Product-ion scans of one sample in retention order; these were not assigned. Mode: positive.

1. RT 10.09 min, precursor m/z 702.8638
* 226.9514/999
* 158.9632/333
* 362.9252/177
* 200.9525/134
* 294.9384/68

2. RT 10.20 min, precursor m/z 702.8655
* 226.9516/999
* 158.9640/279
* 362.9250/105
* 200.9514/102
* 90.9762/77
* 294.9398/65
* 227.9535/57
* 430.9143/56
* 216.9197/43

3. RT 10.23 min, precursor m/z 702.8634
* 226.9510/999
* 158.9638/292
* 362.9262/140
* 200.9504/101
* 90.9760/101
* 430.9129/75
* 294.9383/46

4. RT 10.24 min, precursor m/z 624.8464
* 622.0287/999
* 623.0325/164
* 226.9508/130
* 540.0078/97
* 216.9222/89
* 158.9625/51
* 477.9947/45

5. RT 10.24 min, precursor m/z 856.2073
* 856.2098/999
* 226.9509/298
* 378.9158/187
* 310.9291/125
* 200.9518/107
* 158.9638/88
* 216.9232/83
* 446.9026/62
* 362.9236/57
* 514.8879/50
* 352.9025/42
* 174.9519/41
* 582.8757/36
* 336.9263/32
* 242.9394/31
* 430.9133/26
* 379.9153/24
* 514.8008/24
* 218.9227/23
* 582.7909/22
* 454.8446/17
* 420.8833/17
* 243.9424/16
* 472.8991/14
* 853.5914/14
* 852.5692/14
* 448.9115/13
* 447.9019/13

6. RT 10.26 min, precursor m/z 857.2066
* 855.2062/999
* 857.2039/617
* 226.9516/502
* 378.9155/350
* 446.8997/283
* 158.9636/258
* 310.9267/195
* 216.9223/186
* 514.8901/176
* 200.9503/151
* 242.9388/116
* 362.9247/107
* 336.9343/101
* 90.9751/77
* 320.8702/76
* 430.9117/73
* 352.9027/65
* 174.9511/63
* 218.9187/62
* 582.8881/60
* 384.8603/56
* 378.8167/52
* 446.8149/48
* 394.8924/47
* 388.8455/45
* 243.9416/44
* 379.9117/43
* 326.9019/41

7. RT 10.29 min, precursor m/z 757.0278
* 226.9520/999
* 216.9230/460
* 757.0322/439
* 158.9633/286
* 352.8980/202
* 420.8873/201
* 218.9185/113
* 430.9141/76
* 362.9284/65
* 284.9136/61
* 488.8744/55
* 174.9534/55
* 336.9280/54
* 294.9419/53
* 200.9505/51
* 227.9536/42

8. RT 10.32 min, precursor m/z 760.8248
* 226.9515/999
* 216.9228/418
* 352.8981/263
* 158.9632/208
* 218.9221/125
* 757.0327/124
* 420.8866/124
* 200.9525/119
* 362.9249/105
* 757.5350/97
* 354.8972/94
* 422.8811/82
* 758.0375/73
* 430.9116/63
* 284.9106/56
* 294.9395/53
* 90.9763/40

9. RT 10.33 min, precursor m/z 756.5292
* 226.9521/999
* 216.9223/615
* 756.5255/352
* 158.9632/264
* 352.8971/255
* 200.9526/168
* 420.8852/164
* 90.9767/146
* 218.9193/130
* 362.9256/116
* 294.9372/71
* 336.9254/63
* 430.9142/51
* 344.8654/49

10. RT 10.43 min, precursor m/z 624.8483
* 622.0305/999
* 226.9513/149
* 623.0293/148
* 216.9227/99
* 158.9645/84
* 540.0064/78
* 477.9901/45

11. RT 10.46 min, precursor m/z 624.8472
* 622.0302/999
* 623.0344/171
* 226.9516/139
* 540.0071/124
* 216.9233/104
* 158.9653/70
* 477.9908/53

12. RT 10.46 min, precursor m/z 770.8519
* 226.9512/999
* 158.9635/215
* 362.9275/172
* 430.9118/115
* 200.9515/86
* 294.9395/85
* 216.9219/60
* 90.9774/60

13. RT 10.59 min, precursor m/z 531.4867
* 531.4872/999
* 200.9509/303
* 158.9640/302
* 90.9771/208
* 226.9506/121
* 190.9252/76
* 528.4106/46
* 64.9793/37
* 192.9183/36
* 216.9229/25

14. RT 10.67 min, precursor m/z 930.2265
* 226.9516/999
* 930.2264/952
* 352.8972/311
* 420.8837/256
* 158.9632/245
* 216.9213/244
* 200.9517/229
* 362.9243/202
* 430.9134/195
* 294.9404/109
* 384.8569/100
* 336.9283/87
* 394.8797/83
* 326.9020/78
* 422.8792/66
* 404.9234/64
* 656.8097/63
* 354.8953/59
* 488.8773/59
* 328.8935/56
* 218.9175/56
* 530.8621/47
* 520.8245/46
* 556.8549/42

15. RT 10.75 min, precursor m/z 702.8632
* 226.9515/999
* 158.9639/289
* 362.9265/155
* 90.9759/86
* 200.9509/66
* 227.9567/61
* 294.9385/57
* 430.9126/52

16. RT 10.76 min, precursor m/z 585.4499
* 226.9515/999
* 216.9223/543
* 158.9641/497
* 585.4485/419
* 90.9759/416
* 200.9524/309
* 583.3976/182
* 243.9440/173
* 582.4074/163
* 582.9014/163
* 583.8961/143
* 583.3214/121

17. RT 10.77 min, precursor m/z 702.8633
* 226.9516/999
* 158.9646/255
* 362.9252/155
* 90.9768/85
* 430.9167/44

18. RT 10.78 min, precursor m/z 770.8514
* 226.9511/999
* 362.9261/212
* 158.9638/201
* 430.9153/130
* 200.9517/90
* 90.9764/70
* 294.9382/56
* 216.9240/49
* 227.9521/48
* 363.9306/41

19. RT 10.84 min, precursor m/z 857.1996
* 226.9517/999
* 857.2026/768
* 158.9635/355
* 216.9229/303
* 378.9150/266
* 200.9529/264
* 446.9070/209
* 420.8845/175
* 310.9261/164
* 394.8847/145
* 352.8976/127
* 362.9256/126
* 218.9218/125
* 326.9025/102
* 582.8718/93
* 430.9212/90
* 174.9535/88
* 336.9232/81
* 243.9426/81
* 320.8578/78
* 540.8837/76
* 227.9538/71
* 514.8860/66
* 90.9764/64
* 80.9473/63
* 294.9363/63
* 242.9385/61
* 404.9177/61

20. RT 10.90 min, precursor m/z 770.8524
* 226.9516/999
* 362.9277/256
* 158.9643/222
* 430.9140/134
* 294.9393/81
* 227.9548/65
* 200.9529/58
* 90.9756/47

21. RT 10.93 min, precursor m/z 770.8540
* 226.9515/999
* 362.9269/207
* 158.9632/207
* 430.9147/95
* 294.9396/83
* 200.9524/50

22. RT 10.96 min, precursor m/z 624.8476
* 622.0290/999
* 226.9503/347
* 216.9225/217
* 623.0339/166
* 158.9629/160
* 540.0038/85
* 218.9207/54
* 352.8977/48
* 477.9894/41

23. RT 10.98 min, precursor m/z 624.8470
* 622.0289/999
* 226.9508/220
* 623.0308/155
* 216.9220/144
* 540.0048/132
* 158.9631/123
* 90.9763/50
* 218.9204/42

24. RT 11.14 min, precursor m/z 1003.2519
* 226.9510/999
* 1003.2499/305
* 430.9157/232
* 158.9642/230
* 362.9254/210
* 336.9269/171
* 294.9401/125
* 404.9155/111
* 200.9519/107
* 216.9240/99
* 598.8509/84
* 498.8989/84
* 394.8826/73
* 326.9004/69
* 352.8970/67
* 624.8511/62
* 530.8615/61
* 90.9756/61
* 227.9510/54
* 396.8824/52
* 472.8965/49
* 218.9179/47
* 592.8207/46
* 540.8898/46
* 420.8870/43

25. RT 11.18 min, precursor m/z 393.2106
* 393.2112/999
* 90.9757/119
* 158.9640/74
* 391.1897/46
* 149.0261/41

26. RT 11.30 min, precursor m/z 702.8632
* 226.9514/999
* 158.9637/266
* 362.9263/144
* 90.9770/99
* 430.9151/63
* 227.9535/57

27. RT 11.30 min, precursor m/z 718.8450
* 226.9516/999
* 158.9632/306
* 216.9240/196
* 200.9535/173
* 243.9389/127
* 90.9753/110
* 362.9240/83
* 242.9413/64
* 174.9498/59
* 311.9320/59
* 218.9212/57
* 336.9263/56
* 310.9257/47
* 404.9177/46
* 205.0453/45
* 294.9329/44
* 344.8639/43
* 379.8292/43

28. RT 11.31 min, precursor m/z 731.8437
* 226.9522/999
* 158.9631/408
* 200.9518/201
* 216.9232/146
* 362.9241/142
* 90.9761/134
* 687.4410/88
* 420.8871/71
* 352.8967/60
* 336.9300/56
* 430.9119/55
* 218.9192/54
* 728.9916/41

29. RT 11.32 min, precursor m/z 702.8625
* 226.9513/999
* 158.9637/260
* 362.9255/122
* 90.9762/83
* 294.9389/50

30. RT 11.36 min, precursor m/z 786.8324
* 226.9503/999
* 158.9636/313
* 200.9521/235
* 378.9121/134
* 362.9265/115
* 90.9772/108
* 216.9219/100
* 430.9154/82
* 310.9374/79
* 379.9190/69
* 227.9557/67
* 336.9207/67
* 242.9340/66
* 243.9380/65
* 174.9516/65
* 784.1968/65
* 446.8981/64
* 344.8657/61
* 785.1824/60
* 783.1866/60
* 320.8634/47

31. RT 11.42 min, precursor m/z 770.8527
* 226.9516/999
* 158.9633/219
* 362.9266/199
* 430.9142/132
* 294.9394/74
* 90.9770/49
* 227.9553/44

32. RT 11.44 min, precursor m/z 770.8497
* 226.9506/999
* 362.9249/209
* 158.9637/204
* 430.9132/101
* 294.9400/90
* 90.9768/58
* 227.9558/43

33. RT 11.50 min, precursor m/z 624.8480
* 622.0291/999
* 226.9512/320
* 216.9227/224
* 158.9637/180
* 623.0337/122
* 540.0067/108
* 218.9210/77
* 90.9775/73
* 558.0119/49
* 475.9896/43

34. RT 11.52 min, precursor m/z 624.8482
* 622.0293/999
* 226.9515/323
* 216.9217/176
* 623.0300/142
* 158.9637/129
* 540.0112/84
* 218.9209/50
* 90.9760/47
* 477.9897/40

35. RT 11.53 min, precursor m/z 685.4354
* 685.4376/999
* 226.9506/348
* 216.9223/255
* 158.9646/158
* 218.9207/121
* 352.8999/73
* 90.9761/59
* 200.9520/40
* 404.9122/35
* 243.9444/32
* 208.8937/31
* 284.9121/30
* 343.2268/26
* 64.9776/24
* 683.4399/23
* 362.9345/23

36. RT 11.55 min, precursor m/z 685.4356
* 685.4353/999
* 226.9513/259
* 216.9229/197
* 158.9638/120
* 200.9522/78
* 218.9151/61
* 90.9767/36
* 362.9249/28
* 352.8958/26
* 336.9276/23
* 342.8669/19
* 208.8906/18
* 683.5808/17

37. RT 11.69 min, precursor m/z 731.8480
* 226.9516/999
* 158.9636/316
* 90.9764/176
* 362.9235/113
* 294.9374/62
* 200.9526/60
* 420.8837/53
* 430.9168/49
* 352.8979/48
* 687.4371/46

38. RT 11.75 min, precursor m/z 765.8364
* 226.9516/999
* 158.9640/205
* 362.9254/171
* 430.9153/98
* 218.9194/67
* 294.9372/54
* 354.8979/53

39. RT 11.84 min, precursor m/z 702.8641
* 226.9514/999
* 158.9635/252
* 362.9266/147
* 90.9764/92
* 294.9384/60

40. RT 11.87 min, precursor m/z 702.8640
* 226.9511/999
* 158.9636/275
* 362.9263/117
* 90.9765/85
* 294.9400/67

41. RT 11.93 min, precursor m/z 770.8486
* 226.9512/999
* 362.9268/249
* 158.9644/159
* 430.9148/137
* 294.9377/64

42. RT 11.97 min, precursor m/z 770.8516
* 226.9513/999
* 362.9236/192
* 158.9639/176
* 430.9136/126
* 294.9382/74

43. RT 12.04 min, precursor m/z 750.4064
* 709.3814/999
* 711.3816/569
* 710.3860/497
* 712.3834/195
* 226.9517/61

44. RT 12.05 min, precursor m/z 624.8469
* 622.0300/999
* 623.0298/156
* 226.9513/119
* 540.0075/104
* 158.9636/89
* 216.9227/83
* 200.9529/61
* 477.9848/42

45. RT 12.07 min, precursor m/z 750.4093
* 709.3816/999
* 711.3807/567
* 710.3847/486
* 712.3824/189
* 226.9512/59

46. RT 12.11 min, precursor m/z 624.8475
* 622.0292/999
* 623.0317/198
* 540.0060/101
* 226.9511/85
* 200.9512/53
* 216.9227/45

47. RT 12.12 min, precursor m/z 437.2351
* 437.2352/999
* 184.8883/181
* 252.8742/79
* 371.1649/46
* 357.1409/31
* 435.2195/26

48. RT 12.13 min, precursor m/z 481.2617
* 481.2631/999
* 216.9220/143
* 158.9624/140
* 226.9497/110
* 90.9759/100
* 148.9338/60
* 479.2464/55
* 242.8475/46
* 184.8876/43
* 80.9459/35
* 218.9178/34

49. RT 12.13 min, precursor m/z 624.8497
* 622.0289/999
* 623.0311/128
* 226.9510/107
* 540.0053/89
* 216.9223/73
* 558.0192/45

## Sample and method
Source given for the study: Marine Sediment
Instrument: impact
Sample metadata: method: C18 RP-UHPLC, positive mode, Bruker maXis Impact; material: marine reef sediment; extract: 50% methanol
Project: SEED Sediment Samples Dec 2018
